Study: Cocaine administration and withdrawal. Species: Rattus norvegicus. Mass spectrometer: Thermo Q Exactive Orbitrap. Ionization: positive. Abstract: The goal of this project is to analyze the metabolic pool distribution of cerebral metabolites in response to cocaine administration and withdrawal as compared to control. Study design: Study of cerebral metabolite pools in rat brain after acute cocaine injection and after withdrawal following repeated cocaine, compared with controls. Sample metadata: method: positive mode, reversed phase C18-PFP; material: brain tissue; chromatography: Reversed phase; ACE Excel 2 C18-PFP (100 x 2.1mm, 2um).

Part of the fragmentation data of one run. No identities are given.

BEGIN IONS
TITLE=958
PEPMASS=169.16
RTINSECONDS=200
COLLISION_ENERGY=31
109.23 1
113.13 2
123.17 3
124.14 4
137.01 6
141.13 6
150.16 88
151.14 100
152.17 2
END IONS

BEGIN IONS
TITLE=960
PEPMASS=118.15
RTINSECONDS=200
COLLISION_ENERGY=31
72.14 100
END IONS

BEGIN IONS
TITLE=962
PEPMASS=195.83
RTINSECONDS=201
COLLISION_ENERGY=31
89.12 1
133.11 1
137.12 1
149.10 1
151.04 2
154.08 1
163.92 100
167.03 3
168.07 1
177.09 5
178.06 5
179.06 2
181.87 1
END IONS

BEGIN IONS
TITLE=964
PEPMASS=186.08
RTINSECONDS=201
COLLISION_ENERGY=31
98.22 6
110.09 44
111.14 5
123.11 5
125.12 4
126.11 5
127.15 3
129.14 3
139.14 12
140.13 7
141.05 6
143.03 4
149.15 5
151.16 3
153.04 5
154.05 4
157.03 10
158.11 4
167.07 100
168.13 27
169.04 31
169.99 6
END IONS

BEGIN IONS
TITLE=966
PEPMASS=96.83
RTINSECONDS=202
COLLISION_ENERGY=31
55.19 47
69.12 47
70.07 3
79.09 100
81.20 1
97.00 8
END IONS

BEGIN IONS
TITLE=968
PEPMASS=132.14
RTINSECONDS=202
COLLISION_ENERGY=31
86.15 100
END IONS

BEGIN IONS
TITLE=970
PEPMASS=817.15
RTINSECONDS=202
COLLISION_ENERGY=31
270.21 18
302.18 15
319.15 87
330.24 16
387.19 65
447.18 46
583.32 100
584.41 29
593.81 19
624.04 18
649.13 30
658.07 41
672.29 14
696.35 24
731.66 19
749.70 14
750.53 14
758.43 89
759.04 95
760.08 42
799.42 56
800.22 80
END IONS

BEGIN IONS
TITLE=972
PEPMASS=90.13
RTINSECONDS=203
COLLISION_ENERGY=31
57.10 6
58.08 1
59.12 1
60.75 18
61.86 100
62.56 3
72.04 83
73.12 3
90.14 5
END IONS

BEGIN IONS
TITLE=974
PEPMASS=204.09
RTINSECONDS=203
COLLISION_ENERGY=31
132.17 1
158.13 73
169.25 1
185.96 100
187.10 2
END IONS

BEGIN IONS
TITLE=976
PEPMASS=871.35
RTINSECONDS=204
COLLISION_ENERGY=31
513.21 19
518.05 100
567.56 22
595.38 33
644.80 23
665.57 34
685.02 20
693.76 26
701.60 19
708.62 35
750.48 18
783.83 35
788.61 29
795.36 20
801.23 31
820.38 34
821.17 25
824.53 69
825.43 20
838.71 25
846.55 47
850.63 32
END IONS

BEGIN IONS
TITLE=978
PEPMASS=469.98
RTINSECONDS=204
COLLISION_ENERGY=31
351.20 3
396.15 100
397.22 50
398.29 5
406.51 4
408.48 6
409.62 3
410.91 3
423.09 31
424.18 9
425.17 19
426.23 7
437.27 2
442.33 5
448.09 2
451.08 35
452.10 25
453.31 10
454.52 4
455.39 3
460.30 8
469.75 3
END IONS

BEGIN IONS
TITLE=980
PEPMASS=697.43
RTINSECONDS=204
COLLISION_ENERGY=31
395.97 4
414.27 4
495.19 3
513.36 5
518.00 10
586.80 5
594.68 7
595.47 8
622.46 4
636.18 5
637.11 4
644.95 11
652.74 4
656.51 8
660.02 100
661.30 7
665.34 23
666.03 11
666.81 6
677.47 7
679.13 4
685.02 6
END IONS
